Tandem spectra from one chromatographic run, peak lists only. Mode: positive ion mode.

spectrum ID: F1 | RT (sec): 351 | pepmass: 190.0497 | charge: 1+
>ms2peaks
162.0551 <999>
190.0488 <433>
116.0499 <247>
89.0382 <221>
172.0962 <69>
148.0750 <53>
134.0596 <43>
$$$$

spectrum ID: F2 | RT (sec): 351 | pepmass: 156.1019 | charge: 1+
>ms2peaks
112.0757 <999>
156.1016 <779>
138.0910 <345>
58.0651 <117>
67.0539 <101>
95.0601 <100>
55.0547 <96>
110.0959 <92>
55.0179 <75>
96.0443 <69>
82.0653 <68>
94.0650 <65>
111.0443 <59>
68.0492 <52>
$$$$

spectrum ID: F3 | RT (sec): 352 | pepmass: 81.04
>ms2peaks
54.0343 <999>
53.9978 <341>
$$$$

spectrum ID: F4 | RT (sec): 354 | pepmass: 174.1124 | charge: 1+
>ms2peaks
156.1018 <999>
100.0755 <527>
128.1068 <514>
174.1121 <511>
71.0492 <334>
70.0650 <199>
110.0959 <185>
86.0968 <185>
146.0604 <148>
58.0655 <132>
86.0605 <121>
109.9493 <79>
64.9274 <69>
130.0658 <69>
$$$$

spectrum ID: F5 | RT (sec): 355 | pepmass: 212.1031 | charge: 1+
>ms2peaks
124.0866 <999>
109.0764 <226>
83.0600 <204>
166.0971 <199>
170.0925 <182>
58.0656 <113>
123.0108 <106>
72.0805 <95>
96.0683 <80>
194.0934 <71>
90.0912 <61>
56.0499 <51>
68.0498 <49>
97.0757 <41>
$$$$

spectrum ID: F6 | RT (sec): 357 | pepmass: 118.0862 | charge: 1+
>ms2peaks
58.0653 <999>
76.0755 <676>
100.0756 <569>
118.0861 <114>
72.0445 <76>
$$$$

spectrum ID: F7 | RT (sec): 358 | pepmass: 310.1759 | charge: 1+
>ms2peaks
130.0502 <999>
84.0445 <667>
91.0544 <440>
136.0755 <140>
265.1161 <131>
129.0656 <130>
85.0288 <117>
147.0767 <115>
248.0905 <85>
83.0601 <62>
247.1072 <49>
56.0500 <47>
$$$$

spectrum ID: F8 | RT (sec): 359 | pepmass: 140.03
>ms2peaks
78.0338 <999>
95.0601 <525>
98.9840 <344>
94.0286 <266>
$$$$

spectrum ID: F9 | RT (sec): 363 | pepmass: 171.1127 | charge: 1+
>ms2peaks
125.1077 <999>
171.1136 <776>
84.0445 <441>
130.0502 <214>
72.0446 <178>
84.0810 <141>
57.0576 <93>
55.0544 <89>
89.0708 <82>
108.0805 <69>
112.0758 <46>
$$$$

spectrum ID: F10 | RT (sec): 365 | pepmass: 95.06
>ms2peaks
53.9978 <999>
54.0343 <935>
95.0601 <533>
68.0497 <116>
$$$$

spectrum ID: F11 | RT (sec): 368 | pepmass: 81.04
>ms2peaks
54.0344 <999>
53.9979 <410>
$$$$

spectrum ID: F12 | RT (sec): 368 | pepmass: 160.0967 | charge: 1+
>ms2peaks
142.0866 <999>
98.0602 <982>
160.0970 <616>
98.0962 <376>
70.0651 <368>
100.0756 <363>
86.0597 <320>
69.0337 <296>
124.0750 <168>
96.0809 <116>
57.0337 <69>
72.0805 <62>
56.0498 <57>
$$$$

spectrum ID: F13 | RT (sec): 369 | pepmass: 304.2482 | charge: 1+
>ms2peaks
111.1165 <999>
69.0701 <721>
199.1689 <148>
55.0545 <120>
53.0024 <62>
85.0287 <51>
$$$$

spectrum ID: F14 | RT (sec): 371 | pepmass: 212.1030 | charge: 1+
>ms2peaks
124.0869 <999>
166.0975 <244>
109.0764 <231>
83.0602 <224>
170.0926 <210>
123.0108 <121>
58.0653 <112>
72.0805 <102>
96.0684 <92>
90.0914 <84>
97.0759 <68>
56.0499 <65>
194.0928 <55>
168.0683 <48>
$$$$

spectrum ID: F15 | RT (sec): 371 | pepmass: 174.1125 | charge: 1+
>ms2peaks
156.1021 <999>
174.1124 <484>
100.0754 <464>
71.0495 <430>
128.1070 <347>
70.0650 <234>
138.0911 <184>
86.0598 <183>
98.0602 <175>
64.9275 <105>
58.0652 <99>
109.9493 <90>
146.0605 <78>
110.0971 <78>
$$$$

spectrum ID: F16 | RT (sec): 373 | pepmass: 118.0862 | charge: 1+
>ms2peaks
58.0652 <999>
76.0754 <759>
100.0755 <632>
118.0858 <203>
72.0445 <93>
$$$$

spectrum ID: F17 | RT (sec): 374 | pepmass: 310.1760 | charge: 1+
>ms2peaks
130.0502 <999>
84.0446 <637>
91.0544 <410>
265.1160 <134>
136.0754 <131>
129.0655 <126>
147.0769 <113>
85.0287 <105>
83.0602 <75>
248.0902 <70>
247.1081 <49>
56.0499 <43>
$$$$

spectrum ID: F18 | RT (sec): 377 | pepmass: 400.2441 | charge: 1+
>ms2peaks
193.1346 <999>
165.1396 <450>
365.2097 <373>
313.1722 <304>
97.0884 <169>
82.0646 <68>
145.0859 <66>
96.0801 <51>
176.1076 <48>
125.0839 <44>
110.0598 <42>
346.8918 <42>
59.9905 <41>
241.2742 <40>
$$$$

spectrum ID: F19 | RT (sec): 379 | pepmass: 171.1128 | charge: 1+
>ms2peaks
125.1078 <999>
171.1135 <808>
84.0446 <320>
72.0447 <240>
130.0504 <198>
84.0810 <111>
89.0708 <110>
57.0574 <85>
108.0805 <82>
55.0547 <79>
112.0758 <71>
$$$$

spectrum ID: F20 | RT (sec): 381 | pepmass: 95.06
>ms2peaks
53.9978 <999>
54.0343 <798>
95.0601 <413>
68.0496 <73>
$$$$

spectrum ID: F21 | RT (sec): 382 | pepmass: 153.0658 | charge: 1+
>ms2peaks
153.0651 <999>
92.0498 <213>
110.0599 <132>
126.0553 <111>
108.0442 <94>
130.0503 <93>
121.9656 <59>
144.9831 <51>
100.0755 <44>
105.0335 <41>
96.0443 <36>
80.0492 <33>
53.0389 <33>
123.9650 <32>
$$$$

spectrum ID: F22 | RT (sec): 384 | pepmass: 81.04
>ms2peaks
54.0343 <999>
53.9978 <373>
$$$$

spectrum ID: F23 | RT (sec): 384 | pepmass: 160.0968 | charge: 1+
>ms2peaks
142.0866 <999>
98.0603 <979>
160.0968 <679>
70.0651 <361>
98.0962 <355>
100.0755 <317>
86.0600 <286>
69.0337 <263>
124.0751 <157>
96.0810 <104>
$$$$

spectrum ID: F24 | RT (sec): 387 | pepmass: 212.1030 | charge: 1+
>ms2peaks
124.0867 <999>
109.0764 <245>
83.0600 <222>
166.0973 <216>
170.0925 <195>
58.0656 <129>
123.0110 <91>
72.0805 <90>
96.0683 <85>
56.0499 <70>
90.0912 <70>
194.0930 <55>
97.0756 <51>
68.0497 <48>
$$$$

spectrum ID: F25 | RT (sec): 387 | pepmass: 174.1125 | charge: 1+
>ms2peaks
156.1018 <999>
174.1120 <674>
128.1074 <437>
100.0756 <396>
71.0492 <278>
70.0649 <243>
58.0655 <217>
110.0959 <209>
86.0604 <162>
98.0602 <94>
138.0910 <94>
64.9274 <93>
146.0604 <81>
86.0968 <71>
$$$$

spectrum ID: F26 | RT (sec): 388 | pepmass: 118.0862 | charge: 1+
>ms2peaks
58.0653 <999>
76.0755 <684>
100.0755 <652>
118.0862 <320>
72.0447 <122>
59.0731 <75>
$$$$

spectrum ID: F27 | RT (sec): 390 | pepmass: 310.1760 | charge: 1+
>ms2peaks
130.0502 <999>
84.0446 <727>
91.0544 <447>
129.0653 <140>
136.0754 <135>
265.1160 <130>
85.0287 <108>
147.0767 <106>
248.0909 <72>
83.0602 <65>
247.1085 <56>
56.0500 <49>
$$$$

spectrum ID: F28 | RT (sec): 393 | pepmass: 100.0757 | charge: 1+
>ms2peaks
100.0754 <999>
83.0730 <113>
82.0653 <104>
55.0544 <62>
68.0497 <54>
56.0499 <52>
58.0291 <33>
72.0445 <28>
83.0851 <26>
67.0419 <22>
67.0544 <17>
55.0419 <15>
58.0655 <10>
57.0337 <9>
$$$$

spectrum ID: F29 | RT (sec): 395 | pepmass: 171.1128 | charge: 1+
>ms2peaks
125.1078 <999>
171.1135 <835>
84.0446 <346>
72.0446 <264>
130.0505 <224>
89.0707 <140>
84.0810 <115>
57.0574 <95>
55.0543 <87>
108.0805 <73>
112.0758 <47>
$$$$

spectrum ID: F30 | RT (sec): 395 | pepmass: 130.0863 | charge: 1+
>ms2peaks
112.0758 <999>
130.0865 <661>
84.0811 <517>
84.0444 <311>
58.0655 <250>
70.0655 <111>
88.0753 <90>
67.0544 <79>
57.0700 <63>
56.0498 <57>
$$$$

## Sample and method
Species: Homo sapiens
Acquired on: Q Exactive
Preparation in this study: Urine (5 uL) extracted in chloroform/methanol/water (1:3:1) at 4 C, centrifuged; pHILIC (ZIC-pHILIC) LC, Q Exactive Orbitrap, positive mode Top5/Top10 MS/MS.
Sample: material: urine; smoking: NonSmoker; clinical group: resistant hypertension patients; method: pHILIC, Q Exactive, positive mode MS/MS; extract: chloroform/methanol/water (1:3:1)
Project: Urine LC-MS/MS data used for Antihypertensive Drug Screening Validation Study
